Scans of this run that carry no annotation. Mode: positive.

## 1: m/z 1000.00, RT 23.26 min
53.0025:8 56.9651:31 58.0654:33 60.0446:8 62.9292:12 70.0127:9 70.0652:31 72.9372:16 77.9987:45 79.0178:10 84.0807:17 84.9596:12 86.0963:12 87.0040:63 88.0042:15 88.0756:12 90.9476:25 98.9841:46 108.9581:13 113.9636:100 131.9740:17 149.0231:15

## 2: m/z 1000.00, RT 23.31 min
56.9651:34 58.0654:46 60.0446:8 62.9292:16 70.0127:9 70.0652:32 72.0444:9 72.9371:17 77.9987:44 79.0178:10 84.0807:18 84.9596:15 86.0963:11 87.0040:70 88.0041:15 88.0756:14 90.9476:21 98.9841:44 108.9581:13 113.9636:100 131.9740:14 149.0231:13

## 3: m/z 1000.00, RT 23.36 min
53.0025:7 56.9651:29 57.0702:7 58.0654:31 62.9292:13 70.0127:8 70.0653:30 72.9372:18 77.9988:46 79.0178:10 84.0807:16 84.9596:11 86.0963:10 87.0040:66 88.0041:12 88.0756:11 90.9476:21 98.9842:44 108.9581:11 113.9637:100 131.9741:15 149.0232:14

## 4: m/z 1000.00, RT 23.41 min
53.0025:9 56.9651:29 57.0701:11 58.0654:33 62.9292:12 70.0126:9 70.0652:33 72.9371:18 77.9987:45 79.0178:11 84.0807:15 84.9596:12 86.0963:11 87.0040:68 88.0041:14 88.0755:13 90.9476:23 98.9841:50 108.9581:11 113.9636:100 131.9740:14 149.0231:14

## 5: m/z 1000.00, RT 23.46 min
56.9651:33 57.0701:12 58.0654:56 60.0446:11 62.9292:16 69.0699:14 70.0126:12 70.0652:28 72.9371:19 77.9987:48 83.0854:12 84.0807:19 84.9596:18 86.0963:10 87.0039:62 88.0041:11 88.0756:18 90.9476:19 98.9840:31 113.9635:100 131.9739:13 149.0230:10

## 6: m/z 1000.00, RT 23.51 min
55.0545:15 56.9651:30 57.0701:20 58.0654:35 62.9292:13 69.0700:27 70.0652:34 72.9371:16 77.9987:49 83.0854:23 84.0807:18 84.9596:12 86.0963:12 87.0039:72 88.0041:16 88.0755:11 90.9476:23 98.9841:46 108.9581:12 113.9635:100 131.9739:16 149.0231:13

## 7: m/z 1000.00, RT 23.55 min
53.0025:12 55.0545:17 56.9651:30 57.0702:18 58.0654:37 62.9292:13 69.0700:31 70.0652:33 72.9371:17 77.9987:50 83.0854:23 84.0807:16 84.9596:11 87.0040:70 88.0041:15 88.0756:13 90.9476:23 98.9841:47 108.9581:11 113.9636:100 131.9739:15 149.0231:13

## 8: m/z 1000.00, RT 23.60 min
55.0545:10 56.9651:32 57.0702:12 58.0654:52 60.0446:10 62.9292:16 69.0699:18 70.0652:26 72.9371:20 77.9987:47 83.0854:16 84.0807:15 84.9596:16 87.0040:68 88.0042:12 88.0756:18 90.9476:15 98.9840:29 108.9581:10 113.9636:100 131.9739:12 149.0231:9

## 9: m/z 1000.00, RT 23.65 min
53.0025:9 56.9651:31 57.0702:12 58.0654:38 62.9292:15 69.0700:15 70.0652:30 72.9371:18 77.9987:49 79.0178:9 84.0807:17 84.9596:11 86.0963:12 87.0040:70 88.0041:16 88.0756:13 90.9476:23 98.9841:45 108.9581:14 113.9636:100 131.9740:16 149.0231:16

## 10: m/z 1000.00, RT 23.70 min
53.0026:8 56.9651:28 57.0702:9 58.0655:38 62.9293:12 70.0653:27 72.9372:15 77.9988:50 79.0178:8 84.0808:16 84.9596:9 86.0963:9 87.0041:74 88.0042:15 88.0756:11 90.9477:21 98.9842:44 108.9582:12 113.9637:100 115.9639:7 131.9741:15 149.0232:13

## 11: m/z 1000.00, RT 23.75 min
56.9651:37 58.0655:62 60.0447:10 62.9293:17 70.0127:10 70.0653:30 72.9372:14 77.9988:45 79.0179:10 84.0807:16 84.9597:17 87.0041:60 88.0042:10 88.0757:21 90.9477:20 91.0542:23 98.9842:33 113.9637:100 131.9740:12 149.0232:9 268.2996:9 360.3624:19

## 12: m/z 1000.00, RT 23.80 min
56.9651:30 58.0654:43 62.9292:14 70.0652:30 72.9371:16 77.9987:49 79.0178:9 84.0807:16 84.9596:9 86.0963:9 87.0040:74 88.0042:17 88.0756:13 90.9476:19 91.0541:22 98.9841:46 108.9581:13 113.9636:100 131.9740:14 149.0231:13 268.2995:14 360.3622:30

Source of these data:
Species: Actinokineospora sp. EG49
Instrument: Q Exactive
Method: Q Exactive
Strain: EG49
Dataset: Actinokineospora EG49 elicitation
